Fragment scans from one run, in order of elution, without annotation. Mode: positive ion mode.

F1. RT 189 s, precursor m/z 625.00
91.055	5
112.113	4
121.066	7
138.066	4
150.078	3
152.069	3
201.048	4
279.094	4
305.158	100
305.335	4
306.162	14
393.248	17
394.250	3
451.215	6

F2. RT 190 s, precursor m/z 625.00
91.055	8
112.112	8
121.066	10
138.066	6
150.080	8
152.071	7
201.047	8
279.094	9
305.158	100
306.162	14
389.179	6
393.248	42
394.250	9
451.215	11

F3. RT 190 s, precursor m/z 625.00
91.055	12
107.050	12
112.113	15
149.024	12
150.079	12
201.047	14
279.094	18
305.158	71
306.164	12
389.178	12
393.248	100
394.250	20
451.215	22
495.240	12

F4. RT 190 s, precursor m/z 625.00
84.960	11
91.055	12
107.050	16
112.113	17
145.062	12
149.024	12
201.047	16
279.095	16
305.158	29
389.179	15
393.248	100
394.250	19
451.215	22
495.240	13

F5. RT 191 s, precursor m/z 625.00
84.960	14
91.055	16
107.050	23
112.113	23
145.061	17
149.024	16
201.047	23
279.094	25
305.158	17
389.180	21
393.248	100
394.251	19
451.215	29
495.240	19

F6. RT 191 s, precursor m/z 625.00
84.960	25
91.054	24
105.070	28
107.050	33
112.112	41
145.061	26
149.024	26
201.047	37
279.094	38
389.179	35
393.247	100
425.143	28
451.214	47
495.242	31

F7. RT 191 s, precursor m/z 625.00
84.960	49
91.055	43
105.070	49
107.051	46
112.113	80
149.024	45
201.048	66
279.094	73
389.179	76
393.246	100
425.143	62
451.215	77
495.241	63
509.221	46

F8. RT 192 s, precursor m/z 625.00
84.960	49
91.055	56
105.070	61
112.113	92
149.024	48
201.047	84
279.094	88
389.179	100
393.247	75
425.142	100
451.215	85
465.195	47
495.240	73
509.222	52

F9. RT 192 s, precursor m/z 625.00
84.960	37
91.055	35
105.070	42
112.112	67
115.055	29
201.047	52
279.094	54
389.107	33
389.178	68
393.247	32
425.142	100
451.215	55
495.240	47
509.220	36

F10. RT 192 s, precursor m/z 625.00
84.960	28
91.055	31
105.070	34
112.113	59
149.024	29
201.047	42
279.094	53
389.107	28
389.178	60
393.247	25
425.142	100
451.216	45
495.242	43
509.220	26

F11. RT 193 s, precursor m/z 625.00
84.960	34
91.055	34
105.070	37
112.113	62
149.024	36
201.047	48
279.095	59
389.107	38
389.178	78
393.247	32
425.143	100
451.216	47
495.241	48
509.222	35

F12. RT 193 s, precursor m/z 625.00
84.960	38
91.054	39
105.070	42
112.112	67
149.024	37
201.047	52
279.095	61
389.106	39
389.178	100
393.246	34
425.142	74
451.216	55
495.241	59
509.222	39

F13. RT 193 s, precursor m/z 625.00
84.960	37
91.055	39
105.071	61
112.112	60
201.048	57
279.094	60
380.214	40
389.107	36
389.178	100
393.247	34
425.143	38
451.216	52
495.241	63
509.221	41

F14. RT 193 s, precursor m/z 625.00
84.960	35
91.054	46
105.070	75
112.113	54
201.048	53
279.094	60
380.214	45
389.105	37
389.178	100
393.246	39
451.216	47
495.242	55
509.221	39
596.291	36

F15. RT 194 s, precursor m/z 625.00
84.960	33
91.055	44
105.070	73
112.113	50
201.048	46
279.094	52
380.215	35
389.178	100
393.245	40
451.215	37
469.170	35
495.241	56
509.221	38
596.292	38

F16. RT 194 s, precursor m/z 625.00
84.960	31
91.054	37
105.070	59
112.113	46
201.047	38
279.094	48
389.178	100
392.216	34
393.245	41
451.216	31
469.168	40
495.240	55
509.219	35
596.291	40

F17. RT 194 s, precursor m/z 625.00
91.054	33
105.070	41
112.040	32
112.112	42
190.122	28
201.047	45
279.095	49
389.178	100
392.216	29
393.247	39
469.169	42
495.240	51
509.220	34
596.291	35

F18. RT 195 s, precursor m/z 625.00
91.055	25
105.070	24
112.040	34
112.112	40
149.024	24
190.122	33
201.047	30
279.093	37
389.179	100
393.246	38
469.169	45
495.242	48
509.221	31
596.291	36

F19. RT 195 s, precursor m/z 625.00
112.040	27
112.113	35
149.024	27
190.123	32
201.048	31
204.982	25
279.094	31
357.019	26
389.179	100
393.246	38
469.168	48
495.241	42
509.219	29
596.293	32

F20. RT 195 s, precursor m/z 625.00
112.113	35
149.024	31
190.123	28
201.047	29
204.982	36
279.094	34
357.019	35
385.973	32
389.179	100
393.247	44
469.169	64
495.241	41
509.220	29
596.292	29

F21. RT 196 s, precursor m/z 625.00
112.113	36
149.024	36
201.047	30
204.981	45
215.053	30
279.095	31
357.020	44
385.973	43
389.178	97
393.246	52
469.169	100
495.241	45
509.221	32
596.292	31

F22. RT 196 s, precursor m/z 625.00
112.113	22
149.024	24
204.981	29
215.054	20
279.095	21
357.019	27
385.973	28
389.107	19
389.179	62
393.247	30
469.169	100
470.173	21
495.241	28
509.221	20

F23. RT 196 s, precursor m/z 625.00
112.113	14
149.024	16
204.981	18
215.053	12
279.095	14
357.019	19
377.143	13
385.972	17
389.178	41
393.246	24
469.169	100
470.173	21
495.240	18
509.221	12

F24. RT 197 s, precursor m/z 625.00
112.113	12
149.024	14
204.982	15
357.020	15
363.163	12
377.143	11
385.973	15
389.179	32
393.248	34
425.143	11
469.169	100
470.173	20
495.241	16
509.222	11

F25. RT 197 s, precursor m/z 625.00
112.112	15
149.024	19
204.982	20
357.019	20
363.162	19
377.142	14
385.972	19
389.179	36
393.247	67
394.249	14
425.145	15
469.169	100
470.173	21
495.241	21

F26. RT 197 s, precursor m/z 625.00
112.112	19
149.024	27
204.981	27
279.095	18
357.019	28
363.163	34
377.143	20
385.972	25
389.179	53
393.248	100
394.249	21
469.169	82
495.241	27
509.221	19

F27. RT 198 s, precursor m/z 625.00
112.112	24
149.024	37
174.149	22
204.981	32
279.094	22
357.019	34
363.163	50
377.143	23
385.972	33
389.179	84
393.247	100
469.169	57
495.241	37
509.221	24

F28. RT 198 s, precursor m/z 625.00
112.112	27
149.024	42
174.149	29
204.981	35
255.084	24
349.183	33
357.019	34
363.164	64
385.973	34
389.179	100
393.247	57
469.169	27
495.241	40
509.221	26

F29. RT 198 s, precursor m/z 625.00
112.112	35
149.024	57
174.149	41
204.982	41
255.084	32
279.095	33
325.034	37
349.183	66
357.019	40
363.163	87
385.973	39
389.179	100
495.241	52
509.221	32

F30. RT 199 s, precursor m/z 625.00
112.113	35
149.024	58
174.149	43
204.982	40
255.085	37
279.095	32
325.034	48
349.184	96
357.019	40
363.163	100
385.972	40
389.179	78
495.240	51
509.221	34

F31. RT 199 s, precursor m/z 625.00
112.113	26
149.024	45
174.149	33
204.981	30
255.085	30
279.095	23
325.034	38
349.184	100
357.019	33
363.163	77
385.973	33
389.178	36
495.242	38
509.220	22

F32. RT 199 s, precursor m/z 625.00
112.113	18
149.024	34
174.149	24
204.981	24
255.085	27
325.034	29
349.184	100
350.188	18
357.019	26
363.163	60
385.973	25
425.143	27
469.169	23
495.241	25

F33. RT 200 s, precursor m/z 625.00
121.033	15
149.024	26
174.149	18
204.982	21
222.149	15
255.084	22
349.184	100
350.187	15
357.019	20
363.163	44
385.973	20
425.143	30
469.169	27
495.241	17

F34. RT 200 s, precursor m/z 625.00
121.033	12
149.024	17
174.149	14
204.981	15
222.149	11
255.084	17
349.184	100
350.187	16
357.019	15
363.163	32
385.972	14
425.143	20
469.170	19
495.240	12

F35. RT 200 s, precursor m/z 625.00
121.032	9
121.089	9
149.024	14
174.149	10
204.982	12
222.149	11
255.084	14
349.184	100
350.187	15
357.019	11
363.162	24
385.972	11
425.143	9
495.241	10

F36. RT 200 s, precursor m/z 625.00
121.031	6
121.089	9
126.055	6
149.024	11
174.149	9
204.981	7
222.149	9
255.085	11
349.184	100
350.188	15
357.020	7
363.163	20
385.973	7
495.241	8

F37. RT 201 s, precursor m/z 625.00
111.045	4
112.112	4
121.089	10
149.024	8
174.149	7
204.982	4
222.150	7
255.085	10
349.184	100
350.188	15
357.019	4
363.163	15
385.973	4
495.241	7

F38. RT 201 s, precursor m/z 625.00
111.045	5
112.113	4
121.089	11
149.024	7
174.149	8
222.150	7
255.085	10
305.157	3
349.184	100
349.373	4
350.188	16
363.164	13
365.158	3
495.241	7

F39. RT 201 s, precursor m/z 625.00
111.045	5
112.113	3
121.089	12
149.024	7
174.149	9
222.150	7
255.084	10
305.158	3
349.184	100
349.373	4
350.188	16
363.163	12
365.157	3
495.242	6

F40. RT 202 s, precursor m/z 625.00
111.044	5
121.089	14
149.024	7
156.139	3
174.149	10
222.149	7
255.084	10
279.094	3
349.184	100
349.373	4
350.187	16
363.163	11
365.157	3
495.241	6

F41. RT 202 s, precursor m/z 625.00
111.045	5
121.089	13
149.024	7
156.139	3
174.149	10
222.149	6
255.085	9
305.157	3
349.184	100
349.373	4
350.188	16
363.163	12
365.158	4
495.241	5

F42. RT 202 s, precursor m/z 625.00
87.045	3
111.045	5
121.089	13
149.024	6
174.149	8
222.150	6
255.085	9
305.158	3
349.184	100
349.373	4
350.188	16
363.163	12
365.158	3
495.242	5

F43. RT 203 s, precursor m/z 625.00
87.045	3
111.045	5
121.089	12
149.024	5
174.149	6
222.149	6
255.085	9
305.157	3
349.184	100
349.373	4
350.188	17
363.163	12
365.158	3
495.241	5

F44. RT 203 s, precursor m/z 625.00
111.045	4
121.089	14
133.086	3
149.024	4
174.149	4
222.150	7
255.085	8
305.158	3
349.184	100
350.187	12
363.163	12
365.158	3
377.143	3
495.242	5

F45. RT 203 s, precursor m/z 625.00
111.045	4
121.089	18
149.024	3
174.150	3
222.150	9
255.084	8
305.158	4
349.185	100
349.373	4
350.188	17
363.164	14
365.159	4
377.143	6
495.241	4

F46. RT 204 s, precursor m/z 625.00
111.045	5
121.089	23
122.094	3
133.087	4
222.150	11
255.084	8
305.158	6
349.184	100
350.188	17
363.163	23
364.167	3
365.158	4
377.143	7
495.240	3

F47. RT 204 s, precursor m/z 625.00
89.060	3
111.045	5
121.089	19
133.086	4
157.051	3
222.150	10
255.085	8
305.158	8
349.184	100
350.187	15
363.163	29
364.167	4
365.158	5
377.142	5

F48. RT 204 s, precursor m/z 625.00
87.045	2
89.060	3
111.045	4
121.089	9
133.086	3
213.008	2
222.150	4
255.085	5
305.157	5
349.184	100
350.188	14
363.163	19
364.168	3
365.158	4

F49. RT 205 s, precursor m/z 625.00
87.044	8
99.008	5
111.045	6
112.113	4
129.056	4
149.024	7
157.051	5
174.149	6
213.008	5
220.133	4
255.084	17
349.184	100
350.188	16
539.267	5

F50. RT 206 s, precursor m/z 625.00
87.045	15
99.008	10
107.059	10
111.045	11
112.113	10
149.024	14
157.051	10
174.149	12
220.134	11
255.085	35
349.184	100
350.188	16
433.205	11
539.267	12

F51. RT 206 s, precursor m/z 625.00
87.045	33
107.060	38
112.112	31
149.024	31
192.138	25
201.047	26
220.134	36
255.085	82
279.095	29
349.184	100
394.232	25
433.205	42
495.242	27
539.268	39

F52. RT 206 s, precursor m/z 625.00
107.059	67
112.113	52
149.024	42
189.139	42
192.139	52
201.047	40
220.134	63
255.084	100
279.095	46
349.184	59
394.231	45
433.205	79
495.241	37
539.267	63

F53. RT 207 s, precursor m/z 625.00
107.060	69
112.113	58
136.077	39
189.139	43
192.139	81
201.048	45
220.134	91
255.085	84
279.095	46
394.231	53
433.205	100
495.242	39
539.268	75
553.247	43

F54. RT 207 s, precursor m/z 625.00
107.060	61
112.113	48
136.077	40
189.140	38
192.139	96
201.047	38
220.134	97
255.085	69
279.095	40
394.231	55
433.205	100
487.216	36
539.267	64
553.248	38

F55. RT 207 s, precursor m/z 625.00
107.060	47
112.112	36
136.076	35
192.139	90
201.047	33
206.155	31
220.134	88
255.085	54
279.094	34
287.111	32
394.231	47
433.204	100
539.266	58
553.246	32

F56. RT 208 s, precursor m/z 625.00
107.059	41
112.113	37
121.090	30
192.139	59
201.047	29
206.154	31
220.134	63
255.085	47
279.094	30
287.112	47
394.232	47
433.205	100
539.268	52
553.248	29

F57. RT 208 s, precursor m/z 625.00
107.060	39
112.112	30
121.089	28
192.140	38
206.155	30
220.134	37
255.085	42
275.147	30
279.094	28
287.112	64
394.231	46
433.205	100
539.267	49
553.246	28

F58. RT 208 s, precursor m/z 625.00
107.060	35
112.113	27
121.090	28
189.139	22
201.048	20
255.085	30
275.147	32
279.094	20
287.112	71
394.231	39
433.205	100
434.209	20
539.268	45
553.247	22

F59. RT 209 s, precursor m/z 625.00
107.060	44
112.113	26
121.089	28
189.139	27
201.047	20
255.085	28
275.147	28
279.094	20
287.111	82
394.231	39
433.205	100
434.209	21
539.267	44
553.247	23

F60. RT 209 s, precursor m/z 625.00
107.060	55
112.112	23
121.089	27
189.139	34
201.047	18
255.084	23
275.147	16
279.094	19
287.111	82
394.231	41
433.204	100
434.208	19
539.267	37
553.247	19

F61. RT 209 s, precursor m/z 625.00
107.060	61
112.112	20
121.089	22
189.139	39
201.048	16
207.150	17
255.084	22
279.094	16
287.110	85
394.231	43
433.205	100
434.208	20
539.267	36
553.246	19

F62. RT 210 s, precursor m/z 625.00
107.060	54
112.112	18
121.089	17
189.139	33
207.150	14
229.069	14
255.084	21
279.095	15
287.111	88
394.231	55
433.205	100
434.208	19
539.268	35
553.247	17

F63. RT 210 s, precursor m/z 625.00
107.060	37
112.113	18
189.139	23
201.047	15
229.070	16
255.084	19
279.094	14
287.111	91
288.115	13
394.231	60
433.205	100
434.209	20
539.267	33
553.247	16

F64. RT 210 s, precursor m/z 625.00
103.054	12
107.061	20
112.112	17
113.024	12
201.048	14
229.070	16
255.084	15
279.094	13
287.111	88
394.232	48
433.205	100
434.209	20
539.267	32
553.246	15

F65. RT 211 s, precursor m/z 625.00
91.055	11
103.055	13
112.112	17
113.024	11
201.047	13
229.071	18
255.083	16
279.095	12
287.111	83
394.232	38
433.205	100
434.209	19
539.268	32
553.247	14

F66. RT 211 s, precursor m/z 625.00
103.054	14
112.113	20
201.047	14
229.070	20
255.083	19
279.095	15
287.111	97
319.173	14
394.231	37
433.205	100
434.208	20
447.184	13
539.267	37
553.247	17

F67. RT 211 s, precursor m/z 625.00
112.112	20
113.024	14
201.048	13
229.070	20
255.083	17
279.094	14
287.111	100
319.172	15
394.231	34
433.204	90
434.208	18
447.184	14
539.268	33
553.247	15

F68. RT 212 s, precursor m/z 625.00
112.112	16
201.048	14
229.070	19
279.094	13
287.111	100
306.207	16
319.173	13
394.231	28
407.190	15
433.205	83
434.208	15
447.181	13
539.267	29
553.247	14

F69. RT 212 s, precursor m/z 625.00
112.113	15
113.024	14
201.047	12
229.070	19
279.094	11
287.111	100
288.114	12
306.207	16
394.231	22
407.189	15
433.205	83
434.208	18
447.182	13
539.268	25

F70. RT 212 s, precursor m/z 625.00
112.112	13
113.024	14
201.047	9
229.070	19
287.110	100
288.115	13
306.207	14
319.172	10
394.231	23
407.189	17
433.205	92
434.208	17
447.180	11
539.267	21

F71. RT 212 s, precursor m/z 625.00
112.112	14
113.024	14
229.070	19
287.111	98
288.114	12
289.162	10
306.207	9
319.173	10
394.231	26
407.189	20
433.205	100
434.209	20
447.181	10
539.267	21

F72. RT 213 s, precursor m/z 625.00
112.112	13
113.024	15
201.048	11
229.070	23
287.111	100
288.114	11
319.172	11
393.208	16
394.230	39
407.189	26
433.204	100
434.208	19
506.331	12
539.267	22

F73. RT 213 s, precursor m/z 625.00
112.113	16
113.024	15
201.047	14
229.071	34
287.111	100
319.172	13
393.209	60
394.230	79
395.233	15
407.189	51
421.168	13
433.205	59
506.331	19
539.268	29

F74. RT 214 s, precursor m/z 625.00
112.112	15
113.024	12
201.047	13
215.126	16
229.070	40
279.094	13
287.111	82
393.210	100
394.228	75
395.231	13
407.189	62
433.205	29
506.332	21
539.268	26

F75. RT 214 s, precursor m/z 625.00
112.113	10
201.047	7
215.126	11
229.070	20
279.094	8
287.111	38
393.210	100
394.225	42
407.189	42
408.193	8
421.168	8
433.204	7
506.332	13
539.267	14

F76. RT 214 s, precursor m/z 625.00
112.113	6
201.047	5
215.126	7
229.070	11
279.095	5
287.111	16
393.210	100
394.222	29
395.224	5
405.173	6
407.189	30
408.193	6
506.331	10
539.268	10

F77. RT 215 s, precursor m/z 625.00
112.113	4
133.086	4
215.126	5
229.071	8
287.111	10
393.210	100
394.220	26
395.221	4
405.174	4
407.190	22
408.193	4
409.185	5
506.332	7
539.267	6

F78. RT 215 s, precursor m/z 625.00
133.086	4
180.082	5
229.070	6
287.111	7
331.137	3
393.210	100
393.411	4
394.219	25
395.221	4
405.173	3
407.189	16
409.184	5
506.332	7
539.268	4

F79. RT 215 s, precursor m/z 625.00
89.060	3
133.086	4
180.082	6
229.071	6
287.111	6
393.210	100
394.217	18
394.243	4
395.219	3
405.174	3
407.189	14
409.184	4
506.332	9
539.268	3

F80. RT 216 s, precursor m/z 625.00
89.060	3
133.087	4
180.082	5
229.071	5
287.111	5
331.137	3
393.211	100
394.216	22
394.236	8
395.218	3
405.174	3
407.190	12
409.184	5
506.332	9

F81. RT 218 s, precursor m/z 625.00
89.060	3
133.087	5
149.024	2
287.111	2
331.137	3
349.184	3
362.242	7
393.210	100
394.219	22
395.223	3
407.190	13
409.184	5
421.169	4
506.332	4

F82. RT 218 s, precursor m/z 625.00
89.060	4
133.086	5
349.184	3
362.242	4
393.210	100
394.217	19
395.219	4
407.189	14
408.193	2
409.183	6
421.169	3

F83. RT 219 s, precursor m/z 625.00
89.060	3
133.087	4
362.242	3
393.210	100
394.215	18
395.218	2
407.190	10
409.184	5

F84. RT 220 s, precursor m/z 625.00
133.087	4
149.024	5
279.096	3
331.137	7
362.243	27
363.246	5
393.211	100
393.411	4
394.215	18
407.190	8
409.184	5
447.150	5
477.231	4
583.294	5

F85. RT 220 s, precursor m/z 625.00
112.113	8
149.024	12
166.055	9
201.048	9
331.137	22
362.242	57
363.245	11
393.210	100
394.215	18
407.189	8
447.149	13
477.231	13
506.332	10
583.293	14

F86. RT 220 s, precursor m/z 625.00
112.113	24
149.024	33
166.055	26
215.054	26
216.062	28
279.095	23
331.137	71
362.242	100
393.211	91
447.151	42
477.232	48
506.332	32
583.294	42
597.275	22

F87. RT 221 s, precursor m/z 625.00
112.113	33
149.024	47
166.055	34
201.048	29
215.054	37
216.061	36
279.095	29
331.137	100
362.242	68
393.209	46
447.150	51
477.232	81
506.331	44
583.294	59

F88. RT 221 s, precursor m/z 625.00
112.113	32
149.024	52
166.055	30
201.047	28
215.054	34
216.061	29
279.095	30
289.163	27
331.137	92
447.150	42
477.231	100
506.332	55
583.294	60
597.273	28

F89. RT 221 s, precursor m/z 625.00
112.113	23
149.024	52
201.048	23
215.053	26
216.062	19
279.094	22
289.163	30
331.138	63
447.150	31
477.232	100
478.235	21
506.332	64
583.294	45
597.274	20

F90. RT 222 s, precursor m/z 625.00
112.113	21
149.024	50
215.054	23
279.095	19
289.163	32
301.127	21
331.137	43
447.150	25
477.231	100
478.236	21
506.332	83
507.335	23
583.293	37
597.273	18

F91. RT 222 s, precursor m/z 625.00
112.112	18
149.024	43
215.053	22
229.086	17
279.094	15
289.162	27
301.127	18
331.137	38
447.149	22
477.232	100
478.235	21
506.332	76
507.335	19
583.294	31

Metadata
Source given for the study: cover crops
Material: root exudate
Method: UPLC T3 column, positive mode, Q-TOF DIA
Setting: hydroponic
Study: CoverCrop RootExudates LCMS/MS DIA
Tags: cover crops, root exudates
